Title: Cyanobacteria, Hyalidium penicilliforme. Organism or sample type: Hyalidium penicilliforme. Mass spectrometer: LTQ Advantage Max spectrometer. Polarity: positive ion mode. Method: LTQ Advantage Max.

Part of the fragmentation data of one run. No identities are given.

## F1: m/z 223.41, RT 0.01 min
208.046  100 / 204.943  87
195.935  6 / 195.247  19
184.825  10 / 168.061  4
165.129  10 / 162.865  33
153.153  24 / 151.188  10
148.109  17 / 145.172  11
143.930  6 / 138.965  4
134.884  35 / 133.101  4
126.845  6 / 111.102  27
107.027  12

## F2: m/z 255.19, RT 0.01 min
205.036  100 / 163.095  2
149.041  65 / 135.155  13
121.162  5 / 109.116  17
107.011  2 / 95.050  20
93.088  3

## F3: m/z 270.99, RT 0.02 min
255.719  17 / 220.969  67
218.791  32 / 201.207  13
197.030  100 / 185.146  8
176.907  20 / 163.048  13
161.047  50 / 149.102  38
147.040  37 / 137.029  9
134.976  6 / 122.940  17
118.929  19

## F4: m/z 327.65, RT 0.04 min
309.120  26 / 255.951  6
255.245  40 / 252.929  17
251.134  35 / 233.073  100
226.885  4 / 215.098  20
159.063  8 / 153.066  6
152.085  13 / 141.017  5
129.172  8 / 122.953  6
118.876  4

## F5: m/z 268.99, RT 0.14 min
251.176  100 / 233.063  5
219.005  44 / 217.054  3
201.146  39 / 194.877  2
190.829  5 / 189.115  2
178.878  5 / 175.191  10
162.833  2 / 161.003  10
157.165  2 / 131.008  4
108.991  2

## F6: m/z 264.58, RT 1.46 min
261.326  3 / 254.964  100
246.190  11 / 245.080  8
232.184  3 / 229.172  3
225.113  7 / 218.881  5
215.813  5 / 214.864  3
204.018  4 / 202.992  5
200.246  3 / 198.867  3
192.036  11 / 190.851  9
183.232  86 / 181.889  7
180.877  5 / 180.013  3
174.014  16 / 163.081  6
130.920  2 / 84.956  4

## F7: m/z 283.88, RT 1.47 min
278.162  34 / 274.714  75
270.279  23 / 269.129  15
265.938  100 / 264.936  26
261.937  38 / 260.282  89
255.187  44 / 247.305  20
242.903  16 / 230.814  49
208.800  15 / 197.128  10
189.830  39 / 151.896  19
137.093  64 / 135.881  73

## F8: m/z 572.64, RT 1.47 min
570.493  41 / 567.899  63
566.979  74 / 561.975  58
559.273  44 / 558.563  28
547.746  50 / 542.876  60
536.448  33 / 534.435  31
532.472  30 / 520.700  64
518.936  49 / 517.690  36
507.688  100 / 503.289  49
499.525  29 / 493.430  70
475.781  54 / 471.940  45
471.285  48 / 431.149  70
400.072  34

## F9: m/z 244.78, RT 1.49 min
238.873  100 / 237.917  36
237.078  24 / 233.147  7
231.968  3 / 229.971  28
227.062  4 / 226.031  3
216.956  9 / 214.753  13
209.097  7 / 204.246  3
200.944  4 / 200.119  5
199.153  13 / 186.123  12
184.877  3 / 184.134  4

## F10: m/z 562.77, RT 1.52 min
553.107  21 / 550.961  42
543.667  31 / 543.027  64
541.020  100 / 539.992  52
539.160  31 / 536.287  64
535.342  35 / 526.929  29
522.257  53 / 519.770  29
516.376  31 / 511.365  69
502.760  36 / 502.121  62
492.957  36 / 489.118  40
430.501  27 / 260.172  36

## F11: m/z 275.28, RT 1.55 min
269.717  100 / 269.049  81
266.300  7 / 265.104  12
263.838  15 / 257.118  95
254.036  7 / 247.087  11
246.302  21 / 245.301  16
243.183  14 / 236.046  10
234.789  13 / 233.023  15
229.082  85 / 226.759  13
224.822  13 / 217.087  7
214.256  8 / 200.837  26
119.158  12

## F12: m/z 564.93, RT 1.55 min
563.352  20 / 553.497  53
552.218  61 / 546.737  100
543.359  57 / 538.737  30
537.147  95 / 534.663  38
527.509  39 / 520.958  60
519.922  27 / 512.013  27
507.344  21 / 504.065  39
494.913  33 / 481.452  43
477.772  34 / 464.065  20

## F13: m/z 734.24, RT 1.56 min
719.482  20 / 716.304  35
715.574  49 / 713.120  63
710.253  42 / 707.555  28
705.169  44 / 700.953  25
699.357  45 / 696.834  34
692.345  19 / 688.875  100
683.423  85 / 674.734  45
672.757  32 / 661.037  26
658.032  25 / 655.486  21
653.951  38 / 629.935  39
605.854  43 / 585.835  18
556.051  20 / 511.211  43
480.905  34 / 404.082  18
342.892  27

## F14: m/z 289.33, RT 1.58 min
274.057  100 / 270.948  7
230.197  81 / 221.147  6
211.955  9 / 198.998  3
197.199  3 / 186.065  19

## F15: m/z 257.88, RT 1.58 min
252.789  49 / 251.150  24
246.157  18 / 245.272  10
242.749  41 / 241.865  12
240.870  21 / 240.074  10
239.188  24 / 234.813  21
234.173  24 / 230.163  13
224.986  22 / 215.052  42
211.246  100 / 208.226  25
194.839  16 / 191.023  14
182.228  15 / 171.055  20
141.969  14 / 103.088  36
102.094  27 / 88.066  34

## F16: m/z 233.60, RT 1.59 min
231.908  4 / 222.784  7
221.857  6 / 219.783  6
218.232  4 / 217.114  4
214.913  15 / 204.857  9
202.971  4 / 198.865  5
196.981  3 / 187.027  100
177.191  5 / 172.999  11
171.149  21 / 146.825  3
131.000  6 / 103.106  4
101.906  24 / 73.915  12

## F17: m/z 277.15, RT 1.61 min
273.337  12 / 270.722  14
258.719  56 / 253.862  51
253.218  19 / 250.222  11
249.178  20 / 245.005  18
241.990  9 / 238.738  18
233.059  22 / 231.932  9
230.969  11 / 217.923  100
216.915  49 / 198.947  9

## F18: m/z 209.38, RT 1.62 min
202.074  61 / 200.111  45
199.224  31 / 197.972  43
180.151  33 / 159.803  16
150.147  24 / 143.102  100
138.928  14 / 136.868  47
132.101  16 / 103.131  18

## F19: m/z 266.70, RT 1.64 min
263.776  6 / 260.743  2
258.052  3 / 256.939  3
256.004  4 / 255.306  11
248.174  11 / 246.778  7
243.905  5 / 243.032  5
236.728  3 / 221.954  3
208.806  14 / 208.045  22
190.117  5 / 150.162  3
136.874  3 / 135.992  100
133.062  4

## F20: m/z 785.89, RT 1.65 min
784.297  12 / 779.968  68
772.884  100 / 767.015  30
762.764  36 / 759.364  5
758.589  87 / 757.831  47
755.868  15 / 753.185  15
749.585  64 / 746.970  52
745.600  25 / 725.206  49
724.231  52 / 722.482  28
721.352  31 / 720.279  37
719.015  6 / 714.274  24
705.413  56 / 698.907  11
697.761  10 / 691.339  3
690.203  18 / 689.509  66
680.880  23 / 679.737  10
670.329  48 / 660.102  15
654.137  41 / 619.158  5
615.666  9 / 581.485  37
558.863  6

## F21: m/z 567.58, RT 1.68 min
565.891  17 / 564.825  26
559.669  62 / 556.788  45
553.819  27 / 546.503  25
544.099  24 / 542.962  19
540.373  21 / 532.260  41
531.245  46 / 529.200  46
525.210  43 / 521.978  27
521.030  39 / 513.915  100
512.660  43 / 509.046  19
507.778  55 / 506.847  19
506.059  24 / 503.189  24
501.235  28 / 498.059  19
495.360  22 / 478.915  28
477.477  18 / 476.700  62

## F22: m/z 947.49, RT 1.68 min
934.010  11 / 926.567  59
916.436  51 / 908.007  28
901.366  5 / 899.366  52
891.376  10 / 885.314  24
869.914  31 / 851.956  10
834.787  100 / 803.400  15
727.528  8 / 515.245  6

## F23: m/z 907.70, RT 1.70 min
902.536  32 / 897.925  9
891.060  20 / 888.163  30
878.953  7 / 876.475  32
875.579  7 / 870.252  5
867.527  8 / 862.090  50
861.094  41 / 859.829  82
857.628  16 / 845.000  42
840.938  33 / 837.995  20
836.653  58 / 834.042  26
829.255  18 / 821.031  12
818.091  15 / 810.145  100
802.254  11 / 792.756  4
792.032  6 / 788.662  57
765.611  6 / 742.854  15
504.473  36 / 497.351  8
431.759  24

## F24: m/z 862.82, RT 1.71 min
856.470  13 / 852.582  20
851.679  47 / 848.495  11
847.865  56 / 834.039  59
830.214  57 / 822.071  38
819.798  100 / 814.044  14
802.440  8 / 800.183  9
774.443  10 / 764.436  10
758.816  55 / 756.487  11
747.235  30 / 733.723  13
704.504  7 / 652.904  14
465.070  13

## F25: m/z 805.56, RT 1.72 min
800.792  44 / 800.032  51
797.988  24 / 797.331  38
790.528  17 / 786.524  8
776.226  100 / 766.624  67
758.992  15 / 756.751  25
752.867  78 / 744.835  18
734.234  26 / 732.161  21
729.380  16 / 715.930  9
711.840  33 / 707.196  23
704.295  17 / 701.215  53
699.738  23 / 688.597  12
606.934  28 / 597.841  10
481.754  10

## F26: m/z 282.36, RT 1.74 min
270.793  2 / 264.008  2
258.836  4 / 250.102  21
136.059  100

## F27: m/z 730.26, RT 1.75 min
722.936  11 / 720.026  65
717.737  100 / 716.416  63
714.430  42 / 711.256  29
709.631  50 / 699.603  10
697.307  91 / 685.403  32
684.453  90 / 679.580  23
676.489  14 / 674.934  18
673.698  32 / 670.953  68
668.657  14 / 659.501  16
658.010  86 / 653.643  40
642.720  88 / 634.776  18
631.529  36 / 588.347  15
584.574  18 / 575.366  21
542.134  51 / 438.367  21

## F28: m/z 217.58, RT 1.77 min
212.812  29 / 211.838  51
208.023  10 / 204.907  17
203.851  11 / 202.222  11
201.109  5 / 198.860  17
197.876  12 / 190.084  15
188.897  59 / 171.075  19
157.924  100 / 154.999  5
140.106  16 / 129.936  12
129.144  5 / 126.959  8
116.140  41 / 114.151  6
112.077  15 / 102.096  18
83.063  32 / 76.029  45

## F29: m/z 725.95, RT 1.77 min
719.906  22 / 719.241  17
717.370  8 / 713.793  92
699.755  36 / 697.236  23
692.653  32 / 690.573  44
688.731  20 / 673.480  10
669.331  14 / 665.892  10
663.981  100 / 656.996  50
651.033  27 / 648.566  9
645.473  27 / 641.804  14
639.231  60 / 634.530  15
629.608  19 / 621.070  16
618.643  11 / 561.496  10
513.908  9 / 500.487  13
478.077  9 / 472.239  28
372.674  11

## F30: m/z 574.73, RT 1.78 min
573.106  55 / 564.022  53
557.580  31 / 556.503  100
549.804  26 / 547.341  63
544.116  31 / 540.366  35
538.336  41 / 533.944  27
532.676  32 / 529.872  28
519.475  67 / 518.072  35
506.136  29 / 504.419  46
502.789  31 / 495.432  38
490.791  35 / 487.774  29
485.726  29 / 470.962  40
465.986  50 / 458.845  31
394.732  39 / 386.413  35

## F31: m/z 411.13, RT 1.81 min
409.175  9 / 407.983  4
400.961  3 / 399.806  14
396.273  4 / 382.362  3
380.401  13 / 379.211  4
377.732  4 / 368.847  6
367.716  12 / 364.853  100
363.776  12 / 333.761  14
331.694  17 / 304.671  12
303.927  26 / 274.869  7
256.770  10 / 249.075  16
244.829  42 / 231.239  3
214.197  4

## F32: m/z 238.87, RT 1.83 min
231.234  18 / 227.945  16
223.924  12 / 221.002  100
219.870  53 / 209.779  6
206.902  6 / 202.820  48
202.134  16 / 199.771  8
199.055  6 / 196.903  15
195.834  11 / 193.095  8
172.200  33 / 143.123  7
137.833  9 / 135.053  7
129.018  6 / 84.007  67

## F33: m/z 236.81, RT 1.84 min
224.122  12 / 223.215  9
221.955  25 / 218.219  20
213.861  13 / 212.880  3
204.920  4 / 203.163  13
198.217  5 / 189.783  9
162.019  4 / 157.197  3
154.950  10 / 144.140  100
140.897  8 / 132.894  3
132.116  4 / 130.865  8
129.141  4 / 104.881  3
104.132  6 / 100.087  25
92.957  5 / 87.074  22
74.965  8 / 72.964  4

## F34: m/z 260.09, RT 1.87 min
242.000  7 / 241.209  4
230.940  3 / 214.169  100
211.999  10 / 201.094  16
159.862  14 / 158.015  2
149.855  3 / 113.078  4

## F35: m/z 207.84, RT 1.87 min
205.868  9 / 202.867  100
197.160  21 / 180.232  13
177.083  14 / 167.098  22
166.018  10 / 143.879  2
135.944  5 / 133.076  4
106.935  9 / 105.121  3
102.986  13

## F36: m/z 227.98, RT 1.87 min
223.919  33 / 217.861  50
216.804  42 / 215.939  25
214.197  43 / 209.062  26
190.017  36 / 184.040  37
165.196  20 / 153.883  30
148.896  20 / 125.974  22
122.989  32 / 118.101  29
116.158  38 / 96.064  100

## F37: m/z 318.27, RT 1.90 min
316.750  34 / 314.952  49
305.801  22 / 303.849  100
302.921  60 / 301.801  9
296.257  9 / 289.189  53
287.796  43 / 280.701  30
271.786  14 / 269.874  48
258.733  22 / 257.942  11
254.902  36 / 241.947  11
241.264  12 / 232.096  9
229.862  12 / 201.119  31
130.125  17

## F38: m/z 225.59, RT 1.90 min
219.797  50 / 216.221  62
214.253  76 / 212.093  48
209.867  37 / 206.764  64
204.909  29 / 203.844  19
201.919  100 / 198.920  67
196.124  50 / 179.055  43
168.983  27 / 167.829  44
151.128  16 / 137.146  14
128.028  21 / 122.957  40

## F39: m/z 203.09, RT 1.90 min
188.140  3 / 186.111  4
184.979  18 / 183.117  2
174.791  100 / 172.186  9
170.966  4 / 162.856  3
159.896  4 / 147.072  18
133.176  16 / 132.110  2
122.089  2 / 120.994  7
119.142  4 / 116.129  7
112.940  4 / 104.947  4
98.113  3

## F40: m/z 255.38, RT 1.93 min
236.985  3 / 205.122  100
135.042  13 / 123.077  3
109.060  19 / 107.044  3
94.993  16 / 91.081  2
